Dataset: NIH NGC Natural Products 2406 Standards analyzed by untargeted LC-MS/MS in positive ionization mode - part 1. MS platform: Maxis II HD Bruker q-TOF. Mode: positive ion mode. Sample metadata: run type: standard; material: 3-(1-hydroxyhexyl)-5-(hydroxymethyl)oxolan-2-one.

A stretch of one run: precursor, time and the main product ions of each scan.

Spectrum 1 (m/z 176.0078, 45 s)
76.9987	14
77.9772	3
79.0208	3
86.0021	41
86.9982	5
88.9361	3
94.8736	1
94.9803	4
95.0083	100
96.0102	8
99.0065	9
104.0141	25
107.0024	2
108.0027	3
109.9897	4
116.0049	25
119.9951	2
125.0095	7
146.0024	5
147.0048	3

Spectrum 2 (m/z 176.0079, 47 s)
76.9962	10
77.9861	3
86.0028	23
86.9942	3
91.9746	3
92.9725	4
95.0079	100
95.9999	3
102.1136	4
104.0117	29
106.9994	9
108.0074	3
115.9753	3
116.0029	21
125.0088	5
146.0059	6
147.0036	3

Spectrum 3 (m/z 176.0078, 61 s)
77.9845	2
86.0027	33
86.0396	3
86.0672	1
86.9928	5
94.9772	3
95.0088	100
95.9918	4
97.9945	5
98.9994	5
102.9125	2
104.0131	35
104.0649	4
105.0138	6
107.0001	6
107.9880	2
109.9856	2
116.0063	10
120.9558	2
121.1395	2
125.0087	3
125.8311	1
137.0029	2
146.0034	4

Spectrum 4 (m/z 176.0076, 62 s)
70.9798	3
76.9993	18
77.9892	4
78.9917	3
86.0039	41
86.9911	13
91.9763	4
95.0094	100
96.0007	5
97.0163	6
102.9529	4
104.0138	25
106.9979	4
125.0088	23
137.0034	3

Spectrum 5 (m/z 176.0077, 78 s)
76.9984	11
86.0032	45
86.9934	8
87.9964	4
95.0088	100
95.9987	9
97.0049	4
97.9917	4
104.0135	25
105.0137	7
108.0085	4
116.0063	20
116.9951	9
117.0151	4
118.9924	3
125.0095	2
137.1602	3
138.9535	3

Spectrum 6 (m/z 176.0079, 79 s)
76.9962	20
77.9876	4
78.9931	6
86.0036	58
86.9940	21
87.9601	2
87.9960	5
94.9814	4
95.0091	100
95.9971	20
96.9594	4
97.0043	4
97.9950	8
98.9807	3
100.9819	4
104.0136	55
107.0024	9
108.1431	4
109.0435	2
115.8504	3
115.9065	4
116.0081	28
116.9965	4
118.9466	4
125.0128	12
146.0071	14
156.9836	3

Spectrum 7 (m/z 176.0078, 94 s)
74.0078	2
76.9971	6
78.9920	9
86.0027	43
86.9912	16
94.9709	4
94.9876	6
95.0092	100
95.0639	3
96.0056	7
97.0060	7
103.9918	4
104.0132	42
105.0086	3
106.9905	3
109.9741	5
116.0050	12
116.9935	6
118.9932	4
137.0074	3
146.0147	7
159.0084	3

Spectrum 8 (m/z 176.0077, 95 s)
69.9409	4
70.9778	2
76.9968	8
77.9878	8
79.0223	2
84.9582	2
85.9312	3
86.0030	41
86.0262	2
86.0555	5
86.9920	7
87.0028	6
88.0067	4
95.0088	100
95.0485	2
95.9968	9
97.9939	5
103.0504	3
103.9970	7
104.0146	14
107.0060	4
116.0067	16
116.9955	3
125.0120	4
137.0095	5
138.9987	3
146.0056	9
152.9901	3

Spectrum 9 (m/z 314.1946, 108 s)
93.0703	14
94.0670	16
94.1063	7
106.0616	16
107.0505	7
107.0723	12
119.0835	17
120.0819	19
121.0294	6
121.0894	20
122.0785	6
122.0964	39
123.0788	10
131.0869	7
136.1162	15
140.0726	6
158.0550	8
160.1135	15
162.0935	6
167.1043	7
179.1324	23
188.1089	26
206.0882	10
206.1173	41
207.1226	11
224.1271	15
264.1619	100
265.1577	13

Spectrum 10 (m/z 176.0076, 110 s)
69.9886	3
72.9890	3
74.9770	2
76.9974	9
77.9876	2
86.0032	54
86.0252	2
86.9940	13
87.9948	2
92.0869	2
95.0088	100
95.0698	1
95.9965	5
104.0136	17
106.9951	2
107.9989	3
114.0098	2
116.0064	14
116.1318	3
118.0045	2
118.0364	1
120.9616	2
125.0097	8
134.9795	1
137.0058	2
145.9990	6

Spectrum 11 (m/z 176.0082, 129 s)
76.9984	14
77.9865	12
86.0038	40
86.0275	3
86.1219	7
86.9934	18
87.9977	10
94.9492	5
95.0081	100
95.0399	4
95.9987	9
97.9993	6
104.0131	25
105.0185	7
107.0028	3
108.9897	6
114.0274	5
116.0045	30
116.0936	3
125.0096	13
130.0231	3
134.0168	5
136.9580	3
137.0023	13
146.0069	14
147.0111	4
149.8102	2

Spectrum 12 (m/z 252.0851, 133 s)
79.0452	3
83.0149	5
105.0334	3
106.0411	5
107.0723	3
108.0433	3
109.0615	2
121.0218	3
121.0629	3
121.8575	3
133.0569	5
134.0388	10
134.0589	6
144.0430	5
148.0264	4
149.0580	5
151.0714	5
156.0879	2
162.0325	12
162.0562	8
163.0628	25
176.0736	4
179.0617	5
191.0558	9
205.8725	2
206.0823	100
206.1572	4
207.0845	5
